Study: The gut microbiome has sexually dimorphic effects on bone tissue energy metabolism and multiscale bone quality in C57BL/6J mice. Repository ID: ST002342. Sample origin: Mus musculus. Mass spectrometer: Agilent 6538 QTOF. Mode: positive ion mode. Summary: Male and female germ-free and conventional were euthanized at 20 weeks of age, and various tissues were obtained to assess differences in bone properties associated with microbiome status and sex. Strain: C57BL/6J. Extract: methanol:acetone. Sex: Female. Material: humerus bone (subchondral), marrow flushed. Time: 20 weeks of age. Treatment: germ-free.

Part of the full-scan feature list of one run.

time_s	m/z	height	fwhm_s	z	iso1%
530	126.089	1.7e3	41	-	-
530	124.202	1.2e3	18	-	-
530	118.964	1.2e3	10	-	-
532	139.117	1.7e3	19	-	-
533	122.141	1.2e3	15	-	-
534	161.101	1.3e3	10	-	-
536	243.936	1.7e3	150	-	-
536	197.891	1.6e3	12	-	-
536	156.074	1.4e3	11	-	-
537	571.976	4.1e3	8	3	111
537	166.133	2.6e3	25	-	-
537	110.974	1.7e3	15	-	-
537	124.357	1.2e3	12	-	-
538	217.097	3.3e3	11	-	-
538	116.951	2.1e3	10	-	-
538	1559.919	1.2e3	14	-	-
540	138.965	1.0e3	18	-	-
541	111.940	6.1e3	16	-	-
541	204.889	3.4e3	12	-	-
541	301.134	1.4e3	12	-	-
541	126.993	1.1e3	10	-	-
543	1259.933	1.4e3	52	-	-
543	124.245	1.1e3	14	-	-
543	124.322	1.1e3	11	-	-
544	120.964	5.4e3	30	-	-
544	113.935	2.3e3	5	-	-
544	120.907	1.5e3	10	-	-
547	586.986	2.6e3	5	-	-
547	166.128	2.5e3	136	-	-
547	285.271	1.5e3	25	-	-
548	124.175	1.6e3	69	-	-
548	161.977	1.2e3	8	-	-
549	305.148	1.9e3	12	-	-
549	132.075	1.7e3	50	-	-
551	324.886	1.6e3	33	-	-
552	175.915	1.1e3	8	-	-
553	128.960	2.6e3	33	-	-
555	305.154	2.0e3	14	-	-
555	184.070	1.5e3	7	-	-
556	258.107	5.4e3	11	-	-
556	172.861	2.2e3	10	-	-
556	220.860	1.8e3	41	-	-
556	112.939	1.4e3	12	-	-
558	601.321	2.1e3	8	3	144
558	125.960	1.5e3	15	-	-
558	124.299	1.0e3	15	-	-
559	100.939	2.2e3	27	-	-
559	241.877	2.1e3	38	-	-
559	220.932	1.9e3	31	-	-
559	131.959	1.7e3	40	-	-
560	124.272	1.2e3	12	-	-
562	115.960	4.0e3	18	-	-
562	120.903	1.6e3	15	-	-
562	353.256	1.1e3	14	-	-
562	132.063	1.0e3	12	-	-
563	109.073	1.6e3	11	-	-
563	200.852	1.2e3	23	-	-
563	111.962	1.2e3	14	-	-
563	122.141	1.1e3	42	-	-
564	115.956	4.2e3	108	-	-
564	140.915	1.5e3	12	-	-
564	197.891	1.4e3	16	-	-
564	157.891	1.3e3	5	-	-
566	111.940	4.5e3	35	-	-
566	113.935	2.6e3	7	-	-
566	616.001	2.5e3	5	3	89
566	125.134	8.4e2	10	-	-
567	194.932	1.5e3	53	-	-
568	126.965	4.4e3	7	-	-
568	144.927	1.4e3	12	-	-
570	117.957	1.2e3	16	-	-
571	126.089	1.7e3	20	-	-
571	160.947	1.3e3	14	-	-
573	231.900	3.3e3	15	-	-
573	113.939	2.9e3	12	-	-
574	120.968	5.7e3	12	-	-
574	141.933	1.5e3	59	-	-
574	134.891	1.4e3	25	-	-
574	236.851	9.4e2	20	-	-
575	126.961	4.5e3	31	-	-
575	631.016	1.7e3	7	-	-
575	104.954	1.7e3	19	-	-
575	124.307	8.8e2	8	-	-
577	110.956	1.9e3	19	-	-
577	135.923	1.1e3	8	-	-
577	289.119	9.7e2	16	-	-
578	109.073	1.3e3	10	-	-
579	161.977	1.7e3	25	-	-
579	295.188	1.5e3	12	-	-
581	128.960	2.4e3	27	-	-
581	305.154	1.9e3	29	-	-
581	1221.975	1.1e3	22	-	-
582	130.998	1.8e3	31	-	-
582	148.093	1.3e3	30	-	-
582	124.202	9.6e2	14	-	-
583	157.891	1.4e3	19	-	-
585	124.160	1.5e3	11	-	-
585	124.253	9.6e2	8	-	-
586	161.101	1.5e3	15	-	-
586	220.932	1.2e3	8	-	-
586	353.256	1.2e3	11	-	-
586	437.183	1.1e3	22	-	-
588	204.884	2.6e3	15	-	-
588	126.089	1.5e3	27	-	-
588	245.095	1.4e3	18	-	-
588	114.088	1.4e3	16	-	-
589	285.271	2.0e3	16	-	-
589	110.056	1.3e3	14	-	-
590	124.229	1.0e3	16	-	-
593	111.940	4.3e3	11	-	-
593	217.103	3.7e3	25	-	-
593	213.886	2.6e3	104	-	-
593	102.088	1.4e3	11	-	-
593	132.099	1.3e3	22	-	-
593	139.117	1.1e3	15	-	-
594	295.188	1.2e3	23	-	-
594	124.218	1.1e3	18	-	-
594	124.241	9.7e2	12	-	-
596	305.148	1.8e3	8	-	-
596	194.932	1.7e3	12	-	-
596	174.874	9.3e2	12	-	-
597	164.925	1.1e3	22	-	-
598	172.861	1.9e3	18	-	-
598	132.063	1.0e3	23	-	-
598	111.962	9.5e2	11	-	-
598	289.119	9.2e2	12	-	-
600	113.939	1.9e3	11	-	-
600	197.891	1.7e3	23	-	-
601	116.947	1.7e3	16	-	-
601	132.899	1.5e3	37	-	-
601	1221.988	8.8e2	7	-	-
602	120.968	4.0e3	8	-	-
602	128.956	1.8e3	10	-	-
602	110.970	1.2e3	14	-	-
602	220.860	1.2e3	12	-	-
604	124.163	1.5e3	27	-	-
604	220.932	1.4e3	22	-	-
604	179.904	1.4e3	18	-	-
604	116.970	1.3e3	35	-	-
605	126.997	2.2e3	78	-	-
605	301.134	1.2e3	33	-	-
605	157.886	1.0e3	8	-	-
608	305.154	2.0e3	12	-	-
608	144.923	1.2e3	40	-	-
609	149.935	9.4e2	14	-	-
609	124.210	9.1e2	15	-	-
611	124.222	1.0e3	11	-	-
611	197.910	9.0e2	12	-	-
613	172.856	2.1e3	16	-	-
613	140.915	1.8e3	29	-	-
613	128.960	1.7e3	33	-	-
613	125.960	1.5e3	23	-	-
615	133.964	9.1e2	14	-	-
616	217.097	3.9e3	29	-	-
616	248.893	2.8e3	161	-	-
616	130.155	1.5e3	26	-	-
616	111.965	1.3e3	16	-	-
616	198.125	1.1e3	7	-	-
617	305.148	1.6e3	19	-	-
617	245.095	1.2e3	10	-	-
617	131.959	1.2e3	25	-	-
617	221.874	9.9e2	19	-	-
619	126.961	4.2e3	52	-	-
619	111.940	4.1e3	102	-	-
619	132.099	1.5e3	10	-	-
619	140.911	1.4e3	15	-	-
619	220.875	1.3e3	19	-	-
620	134.891	1.1e3	33	-	-
620	124.237	9.4e2	10	-	-
622	164.925	1.4e3	18	-	-
623	204.884	2.7e3	79	-	-
623	172.861	1.9e3	11	-	-
623	124.245	1.1e3	12	-	-
623	109.073	1.0e3	8	-	-
623	318.871	9.6e2	14	-	-
623	1521.952	9.4e2	14	-	-
624	178.884	1.5e3	14	-	-
624	175.915	1.2e3	20	-	-
626	120.964	4.3e3	48	-	-
626	110.970	1.1e3	11	-	-
626	197.886	1.0e3	15	-	-
626	102.088	1.0e3	15	-	-
627	122.141	8.6e2	15	-	-
628	285.271	1.9e3	50	-	-
631	226.948	3.1e3	15	-	-
631	175.118	1.7e3	16	-	-
631	141.933	1.6e3	34	-	-
631	116.947	1.4e3	16	-	-
632	220.860	1.7e3	8	-	-
632	158.946	1.4e3	22	-	-
632	161.977	1.4e3	49	-	-
634	143.991	3.3e3	10	-	-
634	166.133	1.7e3	14	-	-
634	353.263	1.6e3	59	-	-
634	132.099	1.6e3	12	-	-
634	132.075	1.3e3	22	-	-
635	126.965	4.1e3	12	-	-
635	141.953	3.3e3	52	-	-
635	245.095	1.3e3	22	-	-
635	240.839	1.1e3	16	-	-
